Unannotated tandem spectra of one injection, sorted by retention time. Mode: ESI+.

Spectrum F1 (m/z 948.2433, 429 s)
[182.116] 38
[187.150] 40
[221.147] 43
[288.204] 36
[418.263] 38
[424.241] 38
[455.204] 45
[601.389] 38
[724.360] 46
[914.495] 54
[917.395] 39
[926.490] 48
[927.427] 38
[930.446] 72
[930.513] 67
[944.432] 100
[945.450] 48
[946.510] 40

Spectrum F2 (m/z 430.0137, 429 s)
[356.151] 27
[357.157] 6
[358.149] 21
[359.152] 2
[360.145] 2
[361.271] 3
[373.224] 3
[388.193] 2
[392.128] 71
[393.131] 18
[394.125] 100
[395.128] 15
[396.122] 29
[397.127] 4
[410.116] 4
[411.118] 3
[412.115] 4
[428.105] 93

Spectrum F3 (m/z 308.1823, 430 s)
[131.002] 54
[149.027] 19
[152.104] 18
[164.115] 17
[173.116] 23
[182.120] 21
[193.124] 18
[196.111] 21
[201.128] 17
[243.169] 20
[253.185] 29
[271.191] 43
[289.202] 19
[289.273] 100
[297.209] 23
[298.895] 17
[306.119] 16
[306.160] 24

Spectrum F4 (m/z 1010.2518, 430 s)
[105.070] 34
[358.166] 36
[392.142] 29
[550.846] 27
[651.280] 35
[724.414] 29
[880.380] 28
[948.447] 38
[949.419] 35
[980.454] 100
[981.455] 92
[982.458] 47
[983.444] 31
[984.426] 36
[992.441] 43
[994.499] 32
[1006.469] 31
[1008.475] 38

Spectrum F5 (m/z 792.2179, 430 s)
[147.080] 22
[188.110] 16
[225.160] 13
[230.153] 17
[346.242] 12
[385.180] 12
[389.266] 17
[390.117] 12
[390.268] 21
[392.305] 13
[428.100] 16
[444.191] 12
[475.185] 19
[774.370] 100
[775.377] 27
[776.366] 43
[777.374] 24
[778.372] 21

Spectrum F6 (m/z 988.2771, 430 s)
[154.119] 51
[309.109] 50
[359.161] 65
[377.168] 56
[405.262] 100
[409.197] 93
[415.243] 61
[526.219] 71
[707.338] 46
[727.313] 45
[923.442] 46
[943.508] 44
[952.455] 48
[958.491] 58
[972.465] 50
[986.419] 47
[986.498] 70
[986.541] 99

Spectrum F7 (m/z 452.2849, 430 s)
[164.120] 13
[173.128] 28
[182.123] 12
[191.130] 10
[308.247] 100
[308.749] 41
[309.751] 10
[310.259] 12
[327.221] 14
[345.227] 21
[373.219] 9
[375.249] 10
[379.153] 11
[406.169] 10
[408.112] 19
[421.107] 10
[449.262] 11
[450.165] 11

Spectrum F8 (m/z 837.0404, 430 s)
[356.150] 34
[357.154] 15
[358.148] 25
[359.151] 6
[361.147] 5
[392.128] 27
[394.125] 25
[395.129] 7
[396.120] 9
[425.214] 5
[428.106] 50
[429.107] 17
[430.103] 100
[431.104] 19
[432.098] 38
[433.100] 7
[434.095] 12
[834.376] 5

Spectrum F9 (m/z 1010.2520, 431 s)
[159.081] 52
[170.109] 48
[222.131] 52
[308.205] 47
[341.173] 53
[346.290] 58
[595.275] 75
[646.305] 50
[694.332] 59
[704.346] 48
[739.327] 51
[962.450] 63
[980.442] 61
[981.451] 82
[982.457] 58
[1006.435] 69
[1008.414] 52
[1008.494] 100

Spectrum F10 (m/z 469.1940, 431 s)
[133.046] 42
[155.034] 49
[211.127] 45
[226.980] 52
[235.095] 50
[306.147] 48
[343.271] 47
[371.132] 43
[389.161] 43
[390.250] 50
[393.871] 48
[421.176] 51
[422.194] 49
[428.712] 48
[437.259] 100
[467.273] 44
[467.341] 66
[467.533] 61

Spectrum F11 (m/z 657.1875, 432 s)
[126.094] 7
[226.953] 12
[257.194] 7
[307.196] 8
[309.096] 16
[310.091] 12
[405.239] 9
[435.192] 12
[437.263] 76
[438.271] 17
[456.269] 12
[463.245] 18
[481.258] 12
[580.302] 8
[639.313] 100
[640.320] 39
[641.319] 9
[654.402] 9

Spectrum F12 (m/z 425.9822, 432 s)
[123.124] 9
[171.138] 8
[219.166] 7
[257.140] 9
[355.215] 8
[367.221] 8
[388.096] 88
[389.100] 29
[390.094] 100
[391.097] 23
[392.093] 31
[392.121] 10
[393.094] 10
[394.090] 11
[394.124] 8
[408.109] 10
[410.403] 8
[424.074] 65

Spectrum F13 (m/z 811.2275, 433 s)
[181.123] 29
[359.163] 47
[377.168] 98
[402.100] 63
[404.090] 60
[408.103] 34
[418.252] 100
[419.250] 43
[420.244] 29
[422.126] 34
[460.172] 36
[542.244] 29
[560.257] 32
[561.258] 38
[574.278] 57
[592.290] 63
[593.288] 55
[809.343] 48

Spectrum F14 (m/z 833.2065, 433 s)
[377.245] 25
[387.080] 23
[389.274] 27
[390.087] 28
[390.261] 28
[391.096] 26
[424.071] 28
[426.071] 100
[428.068] 66
[428.114] 29
[429.069] 40
[430.099] 31
[514.180] 31
[570.276] 32
[614.267] 95
[615.274] 28
[615.941] 29
[829.555] 27

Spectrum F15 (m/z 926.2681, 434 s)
[359.159] 64
[376.115] 62
[377.172] 53
[409.200] 55
[458.190] 75
[460.204] 91
[476.201] 100
[503.210] 58
[508.230] 100
[510.245] 58
[521.226] 69
[553.252] 86
[575.230] 58
[657.315] 56
[707.352] 92
[876.418] 57
[908.450] 79
[909.454] 61

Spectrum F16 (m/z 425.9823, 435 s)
[167.104] 11
[175.139] 9
[178.210] 9
[188.072] 9
[241.064] 11
[261.183] 9
[271.212] 10
[295.191] 10
[301.136] 9
[335.050] 11
[388.093] 99
[389.096] 29
[390.099] 100
[392.087] 39
[392.344] 11
[393.092] 13
[424.039] 17
[424.265] 10

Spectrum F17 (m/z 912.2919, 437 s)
[155.031] 5
[251.124] 2
[324.079] 2
[377.167] 3
[391.240] 4
[394.157] 2
[409.198] 2
[437.264] 12
[444.213] 4
[462.226] 3
[469.292] 100
[470.293] 24
[472.202] 2
[476.237] 5
[478.232] 2
[494.252] 19
[495.254] 5
[894.466] 4

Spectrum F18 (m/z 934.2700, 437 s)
[309.267] 46
[469.291] 52
[484.077] 50
[486.070] 54
[733.364] 74
[795.366] 100
[833.410] 67
[834.374] 74
[835.372] 49
[872.459] 71
[874.468] 54
[902.429] 51
[915.524] 73
[916.450] 63
[917.457] 84
[922.413] 50
[932.466] 45
[932.525] 56

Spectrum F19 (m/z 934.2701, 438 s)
[123.082] 44
[516.224] 45
[553.221] 47
[733.354] 84
[746.317] 44
[793.363] 56
[802.339] 55
[834.378] 60
[835.376] 52
[872.453] 91
[884.727] 46
[914.512] 47
[916.448] 45
[916.547] 61
[917.449] 63
[931.448] 78
[932.453] 62
[932.533] 100

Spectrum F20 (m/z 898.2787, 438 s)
[126.035] 58
[163.148] 68
[382.216] 52
[426.075] 80
[430.198] 87
[454.295] 86
[462.230] 61
[464.050] 57
[475.222] 52
[509.188] 71
[623.318] 68
[629.318] 83
[647.325] 56
[661.342] 100
[662.350] 59
[679.347] 53
[880.439] 52
[881.454] 55

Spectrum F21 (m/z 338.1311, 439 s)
[140.110] 20
[160.119] 19
[169.044] 16
[170.153] 16
[173.136] 18
[175.208] 16
[194.128] 22
[211.067] 16
[213.153] 28
[251.232] 17
[287.150] 20
[292.299] 18
[293.089] 16
[302.223] 100
[303.090] 17
[303.227] 43
[320.265] 20
[336.222] 19

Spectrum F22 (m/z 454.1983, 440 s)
[286.215] 26
[287.214] 7
[353.280] 6
[376.256] 5
[380.147] 6
[389.314] 5
[413.273] 7
[416.326] 5
[417.135] 5
[418.126] 5
[419.116] 6
[420.043] 100
[421.044] 24
[422.040] 68
[435.226] 5
[436.281] 32
[437.285] 16
[452.316] 5

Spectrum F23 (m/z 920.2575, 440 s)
[149.100] 53
[195.009] 54
[440.068] 71
[454.291] 77
[458.016] 63
[483.335] 55
[491.300] 65
[645.312] 86
[677.974] 64
[701.328] 55
[719.347] 68
[722.344] 64
[820.378] 100
[821.380] 72
[858.436] 65
[860.473] 54
[903.458] 74
[906.450] 57

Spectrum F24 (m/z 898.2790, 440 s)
[388.093] 16
[420.040] 28
[422.038] 100
[423.047] 24
[424.037] 63
[425.036] 26
[426.071] 47
[428.071] 26
[454.291] 73
[455.297] 37
[456.021] 19
[458.014] 68
[459.015] 35
[460.014] 81
[461.017] 29
[462.012] 43
[462.044] 43
[464.043] 39

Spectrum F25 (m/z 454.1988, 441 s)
[120.124] 3
[144.081] 4
[284.164] 3
[285.185] 3
[286.214] 10
[293.171] 3
[329.259] 3
[347.232] 5
[367.083] 3
[370.117] 3
[420.042] 100
[421.046] 29
[421.353] 3
[422.039] 79
[436.280] 31
[437.284] 8
[438.277] 4
[452.266] 3

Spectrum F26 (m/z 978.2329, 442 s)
[431.171] 30
[453.222] 35
[502.221] 37
[546.187] 100
[547.194] 36
[548.185] 33
[574.182] 75
[878.352] 59
[916.443] 44
[917.425] 35
[923.445] 35
[950.439] 36
[956.396] 30
[958.400] 31
[958.491] 30
[960.426] 53
[961.431] 54
[976.413] 74

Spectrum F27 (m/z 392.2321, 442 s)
[150.050] 8
[151.057] 8
[159.053] 8
[164.063] 12
[178.079] 10
[192.085] 10
[220.113] 25
[221.121] 100
[222.126] 20
[236.103] 16
[238.117] 11
[250.116] 60
[251.117] 10
[262.112] 19
[290.137] 9
[347.228] 8
[374.209] 57
[375.215] 16

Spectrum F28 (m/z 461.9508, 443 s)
[262.114] 9
[354.025] 12
[387.997] 11
[389.999] 12
[392.218] 25
[420.945] 8
[421.936] 42
[422.934] 24
[423.933] 57
[423.969] 95
[424.936] 14
[424.969] 24
[425.967] 100
[426.928] 8
[426.968] 23
[427.962] 41
[439.943] 7
[459.934] 14

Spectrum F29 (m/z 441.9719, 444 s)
[93.026] 11
[107.034] 13
[128.986] 10
[192.903] 11
[195.949] 35
[271.966] 11
[305.975] 11
[368.038] 11
[401.860] 23
[401.894] 29
[402.857] 15
[402.899] 10
[403.888] 100
[404.886] 22
[405.890] 46
[406.886] 20
[407.886] 12
[439.845] 31

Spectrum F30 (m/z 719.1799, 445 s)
[107.919] 39
[170.848] 34
[198.005] 38
[233.022] 33
[262.049] 52
[273.086] 33
[292.992] 35
[319.029] 32
[347.025] 100
[348.031] 43
[381.425] 32
[392.125] 71
[429.881] 33
[491.492] 41
[509.446] 33
[588.896] 45
[700.978] 37
[717.047] 53

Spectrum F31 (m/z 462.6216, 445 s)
[144.991] 14
[162.013] 7
[187.058] 8
[237.943] 8
[262.047] 14
[304.043] 9
[336.986] 12
[392.117] 23
[393.120] 11
[401.001] 8
[405.905] 9
[416.030] 16
[423.832] 8
[427.892] 8
[443.124] 9
[448.041] 100
[452.065] 13
[461.064] 15

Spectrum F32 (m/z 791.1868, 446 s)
[199.014] 3
[262.052] 6
[392.118] 8
[560.887] 12
[561.890] 6
[630.896] 3
[662.904] 100
[663.011] 3
[663.908] 34
[664.900] 18
[665.898] 6
[688.932] 3
[690.927] 7
[691.913] 3
[691.945] 3
[769.933] 3
[773.991] 3
[775.985] 4

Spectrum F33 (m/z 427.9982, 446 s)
[113.040] 7
[162.015] 6
[175.027] 7
[209.066] 6
[271.019] 6
[285.037] 6
[308.343] 7
[343.946] 6
[355.962] 9
[375.114] 6
[382.943] 6
[389.920] 100
[390.919] 14
[391.916] 92
[392.920] 17
[393.912] 23
[407.907] 7
[425.880] 71

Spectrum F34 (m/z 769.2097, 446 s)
[179.054] 100
[262.048] 36
[264.919] 94
[276.947] 66
[296.929] 59
[374.970] 58
[392.112] 38
[392.968] 40
[562.954] 35
[594.964] 34
[596.961] 31
[608.920] 53
[620.959] 29
[640.936] 36
[652.964] 36
[723.039] 30
[750.986] 34
[751.985] 38

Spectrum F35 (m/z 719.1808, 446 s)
[192.038] 63
[263.054] 77
[277.947] 68
[287.029] 63
[305.161] 75
[319.069] 75
[325.121] 69
[347.023] 80
[352.908] 69
[354.101] 63
[356.963] 68
[416.060] 69
[469.790] 70
[616.936] 73
[651.448] 83
[712.975] 80
[715.953] 66
[716.129] 100

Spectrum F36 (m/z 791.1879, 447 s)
[192.091] 3
[262.114] 6
[390.105] 3
[481.213] 3
[559.116] 4
[561.026] 5
[562.032] 6
[631.046] 5
[663.069] 100
[664.074] 24
[665.069] 15
[666.064] 4
[689.110] 7
[691.091] 7
[692.091] 3
[774.176] 9
[775.181] 5
[776.184] 4

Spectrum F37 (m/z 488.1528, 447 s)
[155.070] 51
[189.077] 50
[202.931] 58
[233.993] 48
[330.129] 58
[334.183] 100
[365.059] 50
[367.143] 65
[381.240] 59
[407.996] 81
[416.001] 52
[425.072] 53
[455.912] 49
[468.028] 56
[470.128] 94
[472.127] 81
[485.190] 51
[485.861] 57

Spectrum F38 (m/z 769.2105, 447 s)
[154.087] 44
[171.986] 67
[179.099] 100
[180.097] 41
[264.982] 69
[296.999] 73
[299.067] 36
[327.106] 38
[347.115] 42
[441.006] 45
[551.090] 49
[592.069] 53
[609.072] 62
[611.077] 42
[642.092] 70
[705.193] 37
[750.205] 36
[752.176] 56

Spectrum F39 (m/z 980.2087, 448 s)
[348.111] 12
[445.134] 13
[490.146] 11
[606.111] 11
[613.890] 11
[650.133] 19
[658.531] 13
[878.130] 16
[916.235] 13
[918.195] 12
[932.227] 14
[933.209] 11
[934.168] 18
[948.197] 11
[976.187] 20
[976.255] 16
[977.210] 23
[978.192] 100

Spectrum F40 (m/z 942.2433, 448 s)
[281.133] 55
[292.068] 60
[317.181] 100
[390.163] 56
[478.220] 62
[491.206] 60
[541.228] 89
[549.212] 61
[621.281] 74
[645.309] 68
[878.403] 61
[896.441] 61
[906.386] 66
[914.436] 92
[922.402] 98
[922.454] 95
[940.410] 95
[940.467] 64

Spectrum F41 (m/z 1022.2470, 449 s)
[163.122] 16
[199.121] 19
[222.071] 15
[239.183] 14
[306.171] 14
[334.210] 14
[546.264] 13
[565.258] 14
[596.231] 20
[650.282] 14
[651.277] 16
[693.372] 14
[790.348] 19
[921.522] 13
[960.465] 13
[989.422] 18
[1019.502] 18
[1020.444] 100

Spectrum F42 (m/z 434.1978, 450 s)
[119.086] 14
[145.105] 14
[189.099] 13
[197.138] 13
[255.025] 14
[356.045] 20
[374.264] 100
[375.269] 17
[394.109] 22
[395.122] 17
[396.121] 49
[398.065] 16
[400.062] 16
[414.310] 16
[415.263] 17
[428.213] 13
[431.307] 15
[432.327] 22

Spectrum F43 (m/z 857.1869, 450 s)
[110.062] 26
[145.101] 23
[292.263] 42
[293.266] 17
[299.155] 21
[326.197] 29
[369.313] 15
[434.277] 15
[447.267] 21
[534.242] 21
[535.243] 18
[612.205] 20
[613.201] 15
[757.298] 15
[804.490] 28
[854.523] 100
[855.445] 16
[855.538] 38

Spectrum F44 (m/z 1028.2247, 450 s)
[199.121] 25
[415.238] 22
[481.261] 33
[516.227] 23
[538.113] 23
[595.259] 34
[816.265] 30
[818.253] 21
[827.330] 28
[874.470] 24
[927.518] 21
[930.359] 23
[962.484] 33
[996.420] 37
[1010.420] 21
[1024.443] 24
[1025.448] 36
[1026.444] 100

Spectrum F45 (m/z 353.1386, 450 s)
[109.110] 13
[131.088] 13
[147.118] 16
[149.056] 12
[163.140] 15
[177.059] 12
[182.059] 12
[194.165] 13
[195.182] 16
[197.182] 13
[207.170] 17
[223.170] 15
[317.294] 12
[324.083] 13
[333.223] 12
[335.293] 100
[336.297] 27
[351.250] 14

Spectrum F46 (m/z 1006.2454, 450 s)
[154.119] 33
[359.162] 27
[377.176] 41
[409.201] 53
[456.105] 48
[556.195] 34
[588.226] 100
[589.226] 35
[615.237] 30
[617.188] 29
[633.244] 33
[681.274] 29
[737.302] 37
[769.328] 26
[874.339] 27
[956.413] 44
[988.438] 39
[1004.448] 40

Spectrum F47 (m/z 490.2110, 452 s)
[143.080] 46
[149.085] 45
[171.006] 44
[177.078] 53
[183.100] 47
[185.111] 57
[234.104] 46
[237.108] 50
[280.153] 100
[319.197] 44
[365.149] 46
[375.184] 45
[427.267] 47
[441.224] 47
[457.338] 46
[464.683] 52
[471.239] 47
[487.351] 48

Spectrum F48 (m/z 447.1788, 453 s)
[116.070] 70
[133.098] 70
[135.003] 71
[136.086] 74
[141.052] 68
[176.055] 74
[217.076] 67
[225.017] 70
[284.107] 76
[324.320] 80
[331.177] 80
[363.152] 68
[384.957] 79
[403.047] 70
[407.703] 86
[427.350] 73
[445.297] 97
[445.325] 100

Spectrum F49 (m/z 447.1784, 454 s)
[140.045] 72
[145.099] 53
[163.120] 81
[181.024] 53
[183.062] 65
[190.912] 77
[191.110] 88
[193.116] 55
[199.099] 66
[206.061] 61
[242.125] 57
[306.001] 100
[345.184] 69
[358.321] 57
[361.165] 61
[402.680] 63
[403.327] 62
[444.340] 65

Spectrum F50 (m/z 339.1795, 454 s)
[109.108] 93
[112.072] 89
[130.085] 73
[145.058] 75
[209.186] 89
[215.116] 71
[235.113] 82
[238.119] 85
[252.271] 64
[267.258] 80
[269.752] 67
[294.208] 67
[297.144] 95
[300.194] 100
[307.222] 85
[309.173] 95
[325.235] 78
[337.268] 76

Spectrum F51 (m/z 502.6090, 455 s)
[140.049] 4
[166.094] 4
[171.115] 4
[220.123] 6
[244.089] 6
[253.220] 4
[323.149] 4
[346.220] 4
[374.266] 29
[375.268] 10
[411.125] 5
[415.296] 4
[434.287] 100
[435.214] 4
[435.289] 31
[437.297] 6
[465.270] 6
[493.856] 4

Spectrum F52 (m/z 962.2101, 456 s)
[187.079] 60
[278.101] 73
[326.208] 54
[434.282] 100
[546.208] 62
[547.861] 56
[555.274] 75
[761.291] 64
[762.308] 59
[779.252] 69
[800.355] 68
[900.460] 81
[919.412] 68
[940.446] 67
[943.495] 92
[943.542] 57
[944.445] 58
[960.439] 58

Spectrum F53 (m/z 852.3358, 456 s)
[290.249] 20
[291.245] 18
[352.285] 27
[434.285] 100
[435.292] 40
[436.292] 16
[437.300] 27
[442.318] 19
[447.266] 17
[483.259] 12
[504.320] 16
[536.342] 14
[646.323] 16
[802.463] 13
[832.434] 12
[834.498] 12
[834.517] 14
[836.499] 20

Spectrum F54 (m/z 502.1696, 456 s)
[184.041] 9
[276.140] 10
[284.134] 8
[312.193] 8
[320.144] 9
[337.145] 10
[353.257] 8
[364.905] 8
[367.438] 10
[374.268] 20
[375.264] 12
[401.175] 8
[433.335] 8
[434.286] 100
[435.291] 38
[446.714] 9
[449.123] 7
[464.151] 7

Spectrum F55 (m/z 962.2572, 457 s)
[434.188] 40
[532.227] 100
[533.234] 70
[555.297] 38
[556.303] 35
[687.379] 36
[713.389] 36
[747.333] 62
[861.396] 41
[900.440] 54
[928.525] 35
[930.429] 64
[944.450] 46
[945.430] 35
[946.454] 43
[946.507] 55
[960.352] 35
[960.418] 55

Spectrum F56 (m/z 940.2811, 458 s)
[216.122] 12
[360.168] 13
[458.188] 19
[461.201] 11
[492.230] 10
[503.215] 12
[508.235] 11
[509.238] 10
[521.225] 15
[675.315] 11
[707.340] 13
[890.439] 10
[919.383] 12
[926.438] 10
[935.409] 22
[936.410] 100
[937.411] 73
[938.413] 29

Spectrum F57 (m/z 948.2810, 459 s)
[299.147] 16
[493.207] 18
[544.224] 21
[664.250] 17
[665.234] 23
[706.341] 28
[708.338] 17
[724.346] 38
[725.362] 17
[733.373] 15
[829.311] 17
[845.350] 18
[884.398] 21
[930.442] 16
[931.488] 16
[944.453] 44
[945.460] 22
[946.409] 100

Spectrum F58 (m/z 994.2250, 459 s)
[205.159] 27
[441.179] 28
[476.233] 36
[723.281] 27
[865.385] 36
[893.375] 37
[924.406] 29
[935.440] 35
[948.428] 29
[950.427] 28
[956.407] 32
[962.399] 32
[963.403] 43
[966.430] 100
[976.437] 37
[991.478] 31
[992.345] 27
[992.427] 65

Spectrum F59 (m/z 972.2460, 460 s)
[359.161] 29
[391.250] 32
[409.199] 26
[500.242] 30
[504.179] 46
[506.199] 20
[522.195] 30
[536.206] 20
[554.216] 49
[555.214] 29
[567.208] 19
[582.208] 20
[840.335] 22
[923.406] 25
[967.440] 52
[968.439] 100
[969.442] 58
[970.437] 25

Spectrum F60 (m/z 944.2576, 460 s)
[154.120] 21
[356.057] 25
[391.242] 36
[394.105] 35
[409.200] 30
[476.186] 44
[494.198] 78
[508.212] 50
[526.222] 100
[527.226] 36
[536.201] 23
[554.218] 27
[725.342] 25
[774.280] 27
[794.324] 23
[896.419] 27
[908.432] 28
[926.439] 45

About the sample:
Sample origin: Cyanobacteria
Acquired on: maXis
Preparation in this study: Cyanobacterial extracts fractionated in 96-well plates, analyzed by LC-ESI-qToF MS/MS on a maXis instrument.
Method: LC-ESI-qToF MS/MS, maXis
Dataset: Cyanobacteria
